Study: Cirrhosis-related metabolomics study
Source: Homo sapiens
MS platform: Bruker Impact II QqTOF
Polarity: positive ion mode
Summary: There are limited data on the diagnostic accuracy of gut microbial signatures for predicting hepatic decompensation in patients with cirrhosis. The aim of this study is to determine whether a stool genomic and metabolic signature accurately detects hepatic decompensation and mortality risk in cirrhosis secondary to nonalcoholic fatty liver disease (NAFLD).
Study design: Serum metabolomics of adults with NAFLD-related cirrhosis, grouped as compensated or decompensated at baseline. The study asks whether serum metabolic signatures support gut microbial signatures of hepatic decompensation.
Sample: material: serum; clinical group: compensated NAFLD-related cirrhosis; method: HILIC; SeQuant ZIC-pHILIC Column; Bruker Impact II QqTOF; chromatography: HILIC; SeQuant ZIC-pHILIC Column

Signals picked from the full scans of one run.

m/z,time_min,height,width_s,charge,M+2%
1001.034,17.63,1.2e3,33,-,-
911.520,17.63,1.2e3,48,2,-
839.027,17.63,9.3e2,33,-,-
975.709,17.63,8.7e2,27,-,-
843.697,17.63,8.4e2,18,-,-
119.013,17.63,5.4e2,42,-,-
201.017,17.63,5.0e2,21,-,-
755.022,17.68,2.2e3,42,-,-
870.517,17.68,1.6e3,48,-,-
1002.370,17.68,1.6e3,36,-,-
104.975,17.68,1.2e3,36,-,-
811.026,17.68,9.0e2,36,-,-
997.694,17.68,8.0e2,36,-,-
948.366,17.68,8.0e2,33,-,-
163.039,17.68,7.7e2,50,-,-
421.001,17.68,6.9e2,54,-,-
998.030,17.68,5.9e2,33,-,-
104.909,17.68,5.1e2,24,-,-
952.020,17.73,2.0e3,48,1,-
585.002,17.73,1.2e3,48,-,-
943.026,17.73,9.9e2,42,-,-
543.991,17.73,8.1e2,24,-,-
146.023,17.73,6.2e2,48,-,-
244.960,17.73,5.7e2,48,-,-
760.948,17.73,4.1e2,30,-,-
788.513,17.78,1.5e3,48,-,-
682.026,17.78,1.0e3,29,-,-
893.696,17.78,8.6e2,36,-,-
829.518,17.82,1.4e3,48,-,-
707.994,17.82,5.6e2,18,-,-
228.990,17.87,7.8e2,53,-,-
128.959,17.87,5.6e2,18,-,-
943.690,17.87,3.9e2,39,-,-
822.004,17.92,1.1e3,48,-,-
740.004,17.92,8.2e2,21,-,-
755.512,17.92,7.2e2,23,-,-
262.988,17.92,5.4e2,18,-,-
769.013,17.97,1.8e3,12,-,-
687.010,17.97,1.7e3,12,-,-
646.010,17.97,1.5e3,18,-,-
851.020,17.97,1.3e3,12,-,-
728.519,17.97,8.8e2,12,-,-
680.505,17.97,8.5e2,18,-,-
926.987,18.02,1.6e3,15,-,-
728.993,18.02,1.3e3,18,-,-
188.959,18.07,1.8e3,27,-,-
687.991,18.07,1.1e3,12,-,-
748.968,18.07,9.5e2,18,-,-
770.986,18.07,9.3e2,12,-,-
830.976,18.07,8.3e2,18,-,-
852.985,18.07,6.8e2,12,-,-
874.982,18.12,1.9e3,18,-,-
352.968,18.12,1.7e3,27,-,-
860.959,18.12,1.7e3,18,-,-
808.948,18.17,1.6e3,21,-,-
502.957,18.17,1.5e3,27,-,-
890.952,18.17,1.3e3,12,-,-
846.949,18.17,1.3e3,18,-,-
876.935,18.17,1.2e3,15,-,-
958.948,18.17,8.1e2,12,-,-
972.950,18.17,6.8e2,15,-,-
730.954,18.17,4.7e2,12,-,-
712.930,18.22,2.1e3,18,-,-
482.932,18.22,1.4e3,24,-,-
203.979,18.22,1.3e3,35,-,-
682.940,18.22,1.3e3,18,-,-
666.966,18.22,1.2e3,18,-,-
584.957,18.22,1.0e3,18,-,-
780.919,18.22,1.0e3,12,-,-
452.944,18.22,9.7e2,21,-,-
220.948,18.27,2.2e3,33,-,-
742.920,18.27,1.7e3,18,-,-
518.933,18.27,1.6e3,25,-,-
600.937,18.27,1.4e3,21,-,-
368.941,18.27,1.4e3,29,-,-
728.905,18.27,1.3e3,19,-,-
646.942,18.27,1.0e3,18,-,-
824.918,18.27,7.0e2,15,-,-
758.895,18.27,5.2e2,12,-,-
564.894,18.32,2.1e3,25,-,-
578.913,18.32,2.1e3,24,-,-
660.913,18.32,1.8e3,21,-,-
646.899,18.32,1.5e3,17,1,-
550.922,18.32,9.9e2,15,-,-
632.886,18.32,9.6e2,14,-,-
698.913,18.32,9.4e2,20,-,-
436.928,18.32,8.5e2,26,-,-
468.915,18.32,8.3e2,16,-,-
498.907,18.32,6.2e2,20,-,-
549.933,18.32,6.2e2,20,-,-
140.941,18.32,6.0e2,26,-,-
552.881,18.32,4.6e2,16,-,-
534.906,18.36,2.0e3,17,-,-
204.933,18.36,2.0e3,29,-,-
496.908,18.36,1.6e3,21,-,-
106.955,18.36,1.4e3,35,-,-
482.892,18.36,1.2e3,20,-,-
414.904,18.36,1.1e3,20,-,-
400.929,18.36,9.7e2,27,-,-
566.893,18.36,8.3e2,20,-,-
